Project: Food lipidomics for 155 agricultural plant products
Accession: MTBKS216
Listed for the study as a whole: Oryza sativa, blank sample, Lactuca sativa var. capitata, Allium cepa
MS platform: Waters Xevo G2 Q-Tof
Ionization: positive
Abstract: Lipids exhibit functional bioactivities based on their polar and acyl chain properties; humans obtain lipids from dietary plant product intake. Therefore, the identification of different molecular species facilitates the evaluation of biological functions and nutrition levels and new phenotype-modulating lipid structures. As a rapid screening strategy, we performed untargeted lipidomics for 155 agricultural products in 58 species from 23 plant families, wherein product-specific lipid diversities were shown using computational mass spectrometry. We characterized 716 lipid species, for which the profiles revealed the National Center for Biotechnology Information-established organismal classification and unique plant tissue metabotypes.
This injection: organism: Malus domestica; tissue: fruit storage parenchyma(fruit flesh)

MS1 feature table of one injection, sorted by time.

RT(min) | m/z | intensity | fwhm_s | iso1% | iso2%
3.32 | 710.468 | 3.2e2 | 6 | - | -
3.33 | 129.102 | 3.9e2 | 2 | - | -
3.33 | 301.217 | 3.6e2 | 5 | - | -
3.35 | 199.164 | 5.8e2 | 5 | - | -
3.35 | 169.135 | 5.4e2 | 7 | - | -
3.35 | 151.117 | 2.5e2 | 2 | - | -
3.37 | 207.157 | 3.4e2 | 4 | - | -
3.39 | 170.129 | 6.4e2 | 9 | - | -
3.39 | 622.502 | 5.3e2 | 5 | - | -
3.39 | 688.487 | 4.3e2 | 10 | - | -
3.39 | 1159.895 | 3.3e2 | 5 | - | -
3.39 | 712.474 | 2.8e2 | 7 | - | -
3.40 | 636.520 | 5.4e2 | 6 | 43 | -
3.40 | 420.316 | 3.6e2 | 5 | - | -
3.42 | 1177.900 | 6.6e2 | 4 | - | -
3.42 | 608.455 | 4.7e2 | 5 | - | -
3.42 | 129.101 | 2.7e2 | 7 | - | -
3.42 | 243.210 | 2.4e2 | 5 | - | -
3.45 | 111.090 | 2.0e2 | 4 | - | -
3.46 | 710.481 | 4.0e2 | 3 | - | -
3.46 | 601.414 | 2.5e2 | 6 | - | -
3.46 | 600.441 | 6.0e2 | 1 | - | -
3.46 | 293.172 | 2.1e2 | 7 | - | -
3.47 | 722.510 | 2.7e2 | 1 | - | -
3.47 | 213.184 | 2.1e2 | 2 | - | -
3.48 | 169.130 | 4.9e2 | 4 | - | -
3.48 | 399.342 | 7.5e2 | 4 | - | -
3.48 | 155.114 | 2.8e2 | 2 | - | -
3.48 | 488.402 | 2.4e2 | 2 | - | -
3.49 | 183.148 | 3.9e2 | 5 | - | -
3.49 | 478.390 | 3.2e2 | 3 | - | -
3.49 | 158.155 | 2.4e2 | 3 | - | -
3.49 | 439.465 | 7.1e2 | 3 | - | -
3.49 | 237.185 | 2.4e2 | 3 | - | -
3.49 | 440.468 | 4.4e2 | 1 | - | -
3.49 | 450.364 | 4.0e2 | 2 | - | -
3.49 | 742.531 | 2.6e2 | 3 | - | -
3.50 | 151.124 | 2.8e2 | 2 | - | -
3.50 | 420.319 | 6.1e2 | 2 | - | -
3.50 | 702.513 | 2.6e2 | 2 | - | -
3.51 | 976.541 | 6.8e2 | 3 | - | -
3.51 | 982.637 | 5.0e2 | 2 | - | -
3.51 | 251.186 | 3.0e2 | 2 | - | -
3.51 | 958.626 | 2.9e2 | 3 | - | -
3.51 | 596.475 | 2.7e2 | 4 | - | -
3.51 | 955.495 | 2.3e2 | 4 | - | -
3.52 | 983.657 | 4.3e2 | 4 | - | -
3.52 | 995.640 | 3.3e2 | 3 | - | -
3.53 | 1045.468 | 5.8e2 | 4 | - | -
3.53 | 712.547 | 4.5e2 | 5 | - | -
3.53 | 970.631 | 2.6e2 | 4 | - | -
3.54 | 1010.636 | 3.6e2 | 4 | - | -
3.54 | 445.365 | 3.3e2 | 3 | 48 | -
3.54 | 1046.500 | 2.2e2 | 4 | - | -
3.55 | 1043.505 | 2.2e2 | 5 | - | -
3.56 | 171.149 | 7.2e2 | 8 | - | -
3.56 | 856.510 | 2.2e2 | 4 | - | -
3.56 | 139.124 | 2.9e2 | 1 | - | -
3.57 | 114.091 | 2.3e2 | 2 | - | -
3.57 | 859.534 | 6.2e2 | 2 | - | -
3.57 | 207.156 | 2.0e2 | 2 | - | -
3.58 | 600.502 | 5.7e2 | 1 | 51 | -
3.58 | 128.104 | 5.4e2 | 2 | - | -
3.58 | 830.559 | 4.6e2 | 5 | - | -
3.58 | 566.373 | 3.7e2 | 1 | - | -
3.58 | 111.094 | 2.1e2 | 1 | - | -
3.58 | 688.494 | 4.1e2 | 2 | - | -
3.58 | 199.170 | 3.0e2 | 1 | - | -
3.58 | 155.114 | 2.2e2 | 3 | - | -
3.58 | 599.506 | 6.0e2 | 4 | - | -
3.59 | 710.474 | 5.8e2 | 8 | - | -
3.59 | 881.509 | 2.6e2 | 2 | - | -
3.59 | 713.493 | 2.0e2 | 1 | - | -
3.59 | 171.153 | 5.4e2 | 2 | - | -
3.59 | 279.155 | 3.2e2 | 2 | - | -
3.60 | 167.032 | 4.1e2 | 5 | - | -
3.60 | 129.105 | 3.9e2 | 2 | - | -
3.61 | 169.133 | 5.6e2 | 7 | - | -
3.61 | 151.123 | 2.2e2 | 6 | - | -
3.61 | 392.294 | 5.9e2 | 2 | - | -
3.61 | 599.498 | 4.8e2 | 1 | - | -
3.61 | 830.536 | 4.2e2 | 3 | - | -
3.61 | 688.479 | 2.4e2 | 2 | - | -
3.62 | 392.278 | 5.1e2 | 4 | - | -
3.62 | 125.104 | 4.8e2 | 2 | - | -
3.62 | 114.094 | 4.8e2 | 1 | - | -
3.62 | 682.531 | 4.2e2 | 2 | - | -
3.62 | 400.352 | 4.4e2 | 2 | - | -
3.62 | 573.468 | 4.0e2 | 2 | - | -
3.62 | 301.220 | 2.7e2 | 3 | - | -
3.62 | 715.511 | 2.2e2 | 2 | - | -
3.62 | 758.476 | 2.7e2 | 2 | - | -
3.62 | 876.546 | 2.4e2 | 2 | - | -
3.62 | 688.509 | 2.0e2 | 2 | - | -
3.63 | 710.490 | 2.5e2 | 2 | - | -
3.63 | 207.156 | 4.0e2 | 3 | - | -
3.63 | 716.529 | 3.4e2 | 2 | - | -
3.64 | 129.101 | 4.4e2 | 2 | - | -
3.64 | 128.109 | 3.0e2 | 6 | - | -
3.64 | 111.091 | 2.3e2 | 1 | - | -
3.64 | 125.110 | 2.2e2 | 2 | - | -
3.64 | 688.489 | 4.8e2 | 2 | - | -
3.64 | 392.299 | 3.1e2 | 2 | - | -
3.65 | 700.550 | 3.0e2 | 2 | - | -
3.65 | 209.082 | 2.6e2 | 2 | - | -
3.65 | 780.535 | 7.6e2 | 2 | - | -
3.65 | 574.492 | 4.7e2 | 1 | - | -
3.65 | 279.159 | 4.2e2 | 3 | - | -
3.65 | 762.547 | 5.3e2 | 2 | - | -
3.65 | 784.561 | 2.7e2 | 3 | - | -
3.65 | 167.042 | 2.0e2 | 2 | - | -
3.66 | 728.523 | 7.1e2 | 7 | - | -
3.66 | 714.521 | 3.4e2 | 3 | 45 | -
3.66 | 339.341 | 3.1e2 | 2 | - | -
3.66 | 450.359 | 2.2e2 | 3 | - | -
3.66 | 745.483 | 4.9e2 | 1 | - | -
3.66 | 571.516 | 4.9e2 | 3 | - | -
3.66 | 806.590 | 2.2e2 | 2 | - | -
3.66 | 125.101 | 2.0e2 | 2 | - | -
3.67 | 688.497 | 4.3e2 | 6 | - | -
3.67 | 599.500 | 3.5e2 | 2 | - | -
3.67 | 371.317 | 3.3e2 | 7 | - | -
3.67 | 784.513 | 2.4e2 | 3 | 68 | -
3.68 | 729.526 | 3.5e2 | 7 | - | -
3.68 | 279.164 | 4.1e2 | 5 | - | -
3.68 | 740.528 | 3.7e2 | 3 | - | -
3.68 | 858.525 | 6.6e2 | 4 | - | -
3.68 | 830.569 | 4.0e2 | 3 | - | -
3.70 | 341.359 | 4.0e2 | 5 | - | -
3.70 | 766.520 | 3.9e2 | 7 | - | -
3.70 | 199.170 | 3.6e2 | 5 | - | -
3.70 | 566.385 | 3.6e2 | 8 | - | -
3.70 | 873.499 | 3.5e2 | 4 | - | -
3.73 | 392.291 | 3.8e2 | 5 | - | -
3.75 | 710.466 | 4.3e2 | 12 | - | -
3.75 | 169.137 | 3.5e2 | 9 | - | -
3.75 | 419.316 | 3.1e2 | 11 | - | -
3.75 | 183.150 | 2.7e2 | 6 | - | -
3.76 | 170.127 | 5.3e2 | 10 | - | -
3.76 | 779.558 | 4.4e2 | 5 | - | -
3.76 | 880.589 | 3.0e2 | 9 | - | -
3.78 | 188.961 | 7.6e2 | 8 | - | -
3.78 | 866.591 | 6.3e2 | 7 | - | -
3.78 | 799.530 | 4.3e2 | 6 | - | -
3.78 | 879.596 | 2.9e2 | 7 | - | -
3.80 | 761.521 | 6.3e2 | 6 | - | -
3.80 | 444.407 | 5.8e2 | 5 | - | -
3.80 | 315.258 | 5.1e2 | 7 | - | -
3.80 | 485.439 | 3.5e2 | 7 | - | -
3.80 | 752.506 | 2.2e2 | 6 | - | -
3.83 | 838.565 | 6.3e2 | 7 | - | -
3.83 | 838.615 | 6.0e2 | 5 | 60 | -
3.85 | 748.535 | 2.8e2 | 8 | - | -
3.86 | 531.408 | 5.6e2 | 6 | - | -
3.87 | 953.553 | 6.3e2 | 2 | - | -
3.87 | 591.492 | 5.8e2 | 5 | - | -
3.87 | 781.448 | 3.2e2 | 8 | - | -
3.87 | 219.174 | 2.8e2 | 5 | - | -
3.87 | 447.358 | 2.8e2 | 9 | - | -
3.88 | 190.953 | 3.5e2 | 7 | - | -
3.90 | 617.515 | 7.0e2 | 2 | - | -
3.90 | 711.495 | 3.5e2 | 3 | - | -
3.90 | 207.163 | 2.2e2 | 6 | - | -
3.91 | 681.543 | 3.6e2 | 4 | - | -
3.91 | 961.670 | 2.3e2 | 4 | - | -
3.92 | 445.365 | 7.0e2 | 4 | - | -
3.92 | 716.570 | 5.7e2 | 6 | - | -
3.92 | 714.519 | 3.6e2 | 2 | - | -
3.92 | 338.350 | 3.6e2 | 8 | - | -
3.92 | 599.499 | 3.3e2 | 8 | - | -
3.92 | 700.583 | 2.6e2 | 5 | - | -
3.92 | 979.583 | 2.4e2 | 3 | - | -
3.92 | 183.148 | 4.8e2 | 7 | - | -
3.92 | 128.107 | 3.8e2 | 13 | - | -
3.92 | 209.081 | 2.2e2 | 7 | - | -
3.93 | 689.502 | 4.1e2 | 5 | - | -
3.93 | 279.158 | 3.3e2 | 14 | - | -
3.93 | 151.125 | 2.6e2 | 9 | - | -
3.96 | 403.237 | 2.4e2 | 9 | - | -
3.99 | 710.467 | 4.0e2 | 12 | - | -
3.99 | 573.484 | 2.5e2 | 4 | - | -
4.02 | 1538.094 | 6.7e2 | 6 | - | -
4.02 | 575.495 | 5.5e2 | 7 | - | -
4.02 | 783.370 | 5.3e2 | 8 | - | -
4.02 | 749.521 | 4.1e2 | 8 | - | -
4.02 | 784.716 | 3.0e2 | 9 | - | -
4.02 | 760.504 | 2.0e2 | 10 | - | -
4.04 | 762.509 | 6.9e2 | 8 | 49 | -
4.04 | 766.538 | 5.0e2 | 8 | - | -
4.04 | 805.572 | 4.9e2 | 12 | - | -
4.04 | 782.157 | 4.5e2 | 10 | - | -
4.04 | 746.547 | 3.2e2 | 9 | - | -
4.04 | 704.504 | 2.7e2 | 8 | - | -
4.07 | 783.764 | 2.4e2 | 8 | - | -
4.11 | 733.547 | 6.8e2 | 11 | - | -
4.11 | 554.512 | 4.1e2 | 4 | - | -
4.11 | 149.936 | 3.1e2 | 12 | - | -
4.11 | 113.073 | 2.5e2 | 3 | - | -
4.12 | 155.120 | 3.4e2 | 6 | - | -
4.12 | 428.383 | 3.0e2 | 2 | - | -
4.13 | 419.318 | 2.3e2 | 12 | - | -
4.14 | 786.561 | 5.7e2 | 4 | - | -
4.14 | 772.590 | 3.7e2 | 4 | - | -
4.14 | 798.543 | 2.2e2 | 12 | - | -
4.16 | 810.599 | 2.5e2 | 4 | - | -
4.17 | 710.478 | 4.1e2 | 9 | - | -
4.17 | 864.466 | 4.0e2 | 16 | - | -
4.19 | 758.869 | 5.2e2 | 6 | - | -
4.19 | 1496.067 | 3.6e2 | 6 | - | -
4.19 | 804.573 | 2.2e2 | 11 | - | -
4.22 | 758.927 | 5.4e2 | 6 | - | -
4.22 | 760.460 | 5.3e2 | 9 | - | -
4.22 | 758.318 | 4.6e2 | 8 | 129 | -
4.22 | 184.074 | 4.2e2 | 10 | - | -
4.22 | 758.253 | 3.8e2 | 8 | - | -
4.22 | 763.573 | 2.8e2 | 10 | - | -
4.24 | 842.637 | 5.7e2 | 7 | 76 | -
4.24 | 1459.043 | 3.0e2 | 5 | - | -
4.26 | 948.651 | 3.9e2 | 5 | - | -
4.28 | 840.614 | 3.8e2 | 8 | - | -
4.28 | 139.123 | 3.2e2 | 3 | - | -
4.30 | 712.495 | 5.3e2 | 7 | - | -
4.30 | 746.562 | 4.0e2 | 8 | - | -
4.32 | 941.618 | 7.3e2 | 5 | - | -
4.32 | 171.147 | 6.2e2 | 12 | - | -
4.32 | 188.959 | 5.7e2 | 36 | - | -
4.32 | 715.499 | 4.0e2 | 7 | - | -
4.32 | 1234.729 | 3.9e2 | 4 | - | -
4.32 | 816.540 | 3.3e2 | 15 | - | -
4.32 | 712.466 | 3.1e2 | 9 | - | -
4.32 | 279.161 | 3.0e2 | 12 | - | -
4.32 | 1247.746 | 2.7e2 | 4 | - | -
4.32 | 167.032 | 2.6e2 | 14 | - | -
4.34 | 852.612 | 5.7e2 | 4 | - | -
4.34 | 690.476 | 4.2e2 | 5 | - | -
4.34 | 207.156 | 3.8e2 | 14 | - | -
4.34 | 802.542 | 2.4e2 | 13 | - | -
4.34 | 790.546 | 2.2e2 | 6 | - | -
4.35 | 690.503 | 5.3e2 | 7 | - | -
4.37 | 842.627 | 3.4e2 | 8 | 51 | -
4.37 | 188.965 | 2.5e2 | 4 | - | -
4.37 | 778.550 | 2.1e2 | 9 | - | -
4.40 | 732.536 | 5.4e2 | 9 | - | -
4.42 | 169.140 | 3.6e2 | 6 | - | -
4.44 | 964.707 | 3.9e2 | 5 | - | -
4.46 | 969.637 | 4.3e2 | 6 | - | -
4.46 | 712.494 | 4.2e2 | 6 | - | -
4.46 | 798.628 | 2.5e2 | 5 | - | -
4.47 | 718.544 | 3.6e2 | 6 | - | -
4.48 | 798.600 | 6.6e2 | 7 | - | -
4.48 | 151.123 | 3.9e2 | 8 | - | -
4.48 | 718.516 | 3.3e2 | 8 | - | -
4.49 | 816.668 | 4.8e2 | 6 | - | -
4.49 | 167.039 | 3.2e2 | 3 | - | -
4.49 | 142.124 | 3.0e2 | 10 | - | -
4.49 | 693.457 | 2.9e2 | 4 | - | -
4.49 | 199.168 | 2.3e2 | 6 | - | -
4.50 | 207.154 | 2.5e2 | 6 | - | -
4.50 | 129.102 | 2.1e2 | 3 | - | -
4.51 | 775.580 | 2.6e2 | 9 | - | -
4.51 | 111.090 | 2.5e2 | 8 | - | -
4.52 | 818.573 | 7.1e2 | 7 | - | -
4.52 | 149.930 | 5.3e2 | 8 | - | -
4.53 | 251.188 | 5.0e2 | 3 | - | -
4.53 | 147.937 | 4.4e2 | 3 | - | -
4.53 | 183.152 | 4.2e2 | 11 | - | -
4.54 | 713.496 | 2.4e2 | 9 | - | -
4.54 | 301.212 | 2.1e2 | 6 | - | -
4.54 | 690.495 | 2.3e2 | 11 | - | -
4.54 | 689.489 | 2.1e2 | 3 | - | -
4.55 | 756.554 | 6.9e2 | 3 | - | -
4.55 | 149.027 | 4.0e2 | 6 | - | -
4.55 | 841.619 | 3.3e2 | 5 | - | -
4.55 | 799.615 | 3.0e2 | 3 | - | -
4.55 | 763.611 | 2.2e2 | 5 | - | -
4.56 | 149.019 | 4.3e2 | 5 | - | -
4.56 | 781.534 | 3.3e2 | 5 | - | -
4.56 | 712.486 | 3.0e2 | 12 | - | -
4.56 | 840.632 | 2.9e2 | 10 | - | -
4.56 | 748.594 | 2.1e2 | 6 | - | -
4.57 | 615.494 | 4.8e2 | 4 | - | -
4.57 | 167.033 | 3.2e2 | 12 | - | -
4.57 | 781.562 | 3.0e2 | 3 | - | -
4.57 | 1261.782 | 2.6e2 | 7 | 84 | -
4.60 | 734.587 | 3.5e2 | 5 | - | -
4.62 | 429.383 | 6.0e2 | 7 | - | -
4.62 | 169.137 | 4.3e2 | 6 | - | -
4.62 | 723.561 | 4.0e2 | 3 | - | -
4.62 | 716.526 | 3.2e2 | 4 | - | -
4.64 | 149.933 | 6.3e2 | 9 | - | -
4.64 | 688.495 | 4.1e2 | 10 | - | -
4.64 | 742.594 | 3.9e2 | 5 | - | -
4.66 | 766.531 | 7.4e2 | 6 | - | -
4.66 | 769.611 | 5.7e2 | 6 | - | -
4.66 | 468.355 | 5.3e2 | 6 | - | -
4.66 | 427.371 | 5.3e2 | 8 | - | -
4.66 | 693.530 | 4.2e2 | 6 | - | -
4.66 | 111.094 | 3.1e2 | 8 | - | -
4.66 | 757.566 | 2.7e2 | 6 | - | -
4.67 | 770.629 | 7.6e2 | 6 | - | -
4.67 | 780.547 | 5.2e2 | 5 | 65 | -
4.67 | 814.593 | 2.9e2 | 4 | - | -
4.67 | 715.500 | 2.0e2 | 8 | - | -
4.69 | 147.933 | 6.8e2 | 9 | - | -
4.69 | 845.634 | 4.4e2 | 4 | - | -
4.69 | 670.649 | 4.2e2 | 4 | - | -
4.69 | 1261.748 | 3.6e2 | 9 | - | -
4.70 | 842.584 | 6.9e2 | 3 | - | -
4.70 | 1264.767 | 2.1e2 | 5 | - | -
4.71 | 710.470 | 6.6e2 | 3 | - | -
4.71 | 279.160 | 4.2e2 | 9 | - | -
4.71 | 830.656 | 3.7e2 | 4 | - | -
4.72 | 744.518 | 5.6e2 | 3 | - | -
4.73 | 149.938 | 2.6e2 | 3 | - | -
4.74 | 688.489 | 5.0e2 | 9 | - | -
4.74 | 151.126 | 2.5e2 | 11 | - | -
4.74 | 419.317 | 2.0e2 | 4 | - | -
4.75 | 391.271 | 5.3e2 | 6 | - | -
4.75 | 776.615 | 3.3e2 | 5 | - | -
4.75 | 125.109 | 2.7e2 | 3 | - | -
4.76 | 810.591 | 3.9e2 | 8 | - | -
4.76 | 842.602 | 3.7e2 | 3 | - | -
4.76 | 744.550 | 3.6e2 | 7 | - | -
4.77 | 149.022 | 5.2e2 | 11 | - | -
4.77 | 199.168 | 2.9e2 | 8 | - | -
4.77 | 473.394 | 2.7e2 | 5 | - | -
4.79 | 591.495 | 7.0e2 | 6 | 28 | -
4.79 | 573.483 | 3.9e2 | 4 | - | -
4.79 | 716.514 | 3.7e2 | 14 | - | -
4.79 | 167.036 | 3.5e2 | 7 | - | -
4.80 | 171.140 | 6.5e2 | 3 | - | -
4.80 | 855.616 | 2.2e2 | 7 | - | -
4.81 | 128.107 | 7.0e2 | 8 | - | -
4.81 | 876.713 | 6.5e2 | 5 | - | -
4.81 | 830.617 | 6.2e2 | 4 | - | -
4.81 | 761.566 | 3.3e2 | 6 | - | -
4.81 | 861.706 | 3.1e2 | 6 | - | -
4.81 | 313.279 | 3.1e2 | 7 | - | -
4.81 | 129.106 | 2.6e2 | 5 | - | -
4.81 | 691.572 | 2.0e2 | 4 | - | -
4.83 | 599.507 | 6.4e2 | 4 | - | -
4.83 | 756.549 | 4.7e2 | 5 | - | -
4.83 | 750.633 | 2.3e2 | 5 | - | -
4.85 | 337.274 | 5.2e2 | 5 | - | -
4.85 | 655.472 | 3.9e2 | 6 | - | -
4.85 | 690.506 | 3.4e2 | 5 | - | -
4.85 | 419.308 | 2.2e2 | 5 | - | -
4.87 | 662.581 | 5.0e2 | 6 | - | -
4.87 | 114.092 | 3.1e2 | 10 | - | -
4.87 | 151.120 | 2.8e2 | 9 | - | -
4.87 | 678.600 | 2.4e2 | 3 | - | -
4.87 | 708.570 | 2.0e2 | 5 | - | -
4.87 | 756.539 | 2.3e2 | 5 | - | -
4.87 | 640.484 | 3.4e2 | 3 | - | -
4.87 | 822.658 | 2.7e2 | 8 | - | -
4.88 | 147.933 | 7.0e2 | 7 | - | -
4.88 | 996.663 | 6.8e2 | 4 | - | -
4.88 | 640.502 | 4.3e2 | 1 | - | -
4.88 | 715.509 | 2.8e2 | 5 | - | -
4.88 | 830.561 | 2.6e2 | 4 | - | -
4.89 | 167.033 | 4.0e2 | 2 | - | -
4.89 | 111.094 | 2.9e2 | 8 | - | -
4.89 | 1261.748 | 2.9e2 | 4 | - | -
4.89 | 156.140 | 2.7e2 | 2 | - | -
4.89 | 171.141 | 2.1e2 | 2 | - | -
4.89 | 1196.818 | 5.5e2 | 3 | - | -
4.89 | 188.960 | 5.3e2 | 4 | - | -
4.89 | 301.213 | 3.1e2 | 4 | - | -
4.89 | 139.126 | 3.0e2 | 6 | - | -
4.89 | 689.494 | 2.1e2 | 2 | - | -
4.90 | 128.108 | 7.6e2 | 2 | - | -
4.90 | 599.495 | 5.1e2 | 3 | - | -
4.90 | 392.290 | 3.9e2 | 1 | - | -
4.90 | 725.410 | 2.7e2 | 2 | - | -
4.90 | 818.667 | 2.2e2 | 2 | - | -
4.90 | 816.562 | 5.1e2 | 2 | - | -
4.90 | 151.123 | 4.1e2 | 2 | - | -
4.90 | 802.612 | 4.0e2 | 3 | - | -
4.90 | 690.532 | 3.5e2 | 2 | - | -
4.90 | 842.591 | 3.1e2 | 2 | - | -
4.90 | 431.381 | 2.3e2 | 2 | - | -
4.91 | 710.476 | 5.1e2 | 3 | - | -
4.91 | 780.570 | 5.2e2 | 2 | - | -
4.91 | 831.584 | 2.6e2 | 2 | - | -
4.91 | 991.698 | 2.1e2 | 2 | - | -
4.91 | 1237.863 | 2.1e2 | 2 | - | -
4.91 | 780.542 | 4.7e2 | 5 | - | -
4.91 | 279.160 | 4.5e2 | 1 | - | -
4.91 | 427.376 | 4.0e2 | 4 | - | -
4.91 | 814.620 | 3.1e2 | 3 | - | -
4.92 | 1263.744 | 2.6e2 | 2 | - | -
4.92 | 125.107 | 2.4e2 | 2 | - | -
4.92 | 773.575 | 2.4e2 | 5 | - | -
4.92 | 167.031 | 2.3e2 | 2 | - | -
4.93 | 817.564 | 4.0e2 | 2 | - | -
4.93 | 677.570 | 2.4e2 | 2 | - | -
4.93 | 763.598 | 4.6e2 | 2 | - | -
4.93 | 716.510 | 3.0e2 | 2 | - | -
4.94 | 170.130 | 7.2e2 | 10 | - | -
4.94 | 802.633 | 4.9e2 | 3 | - | -
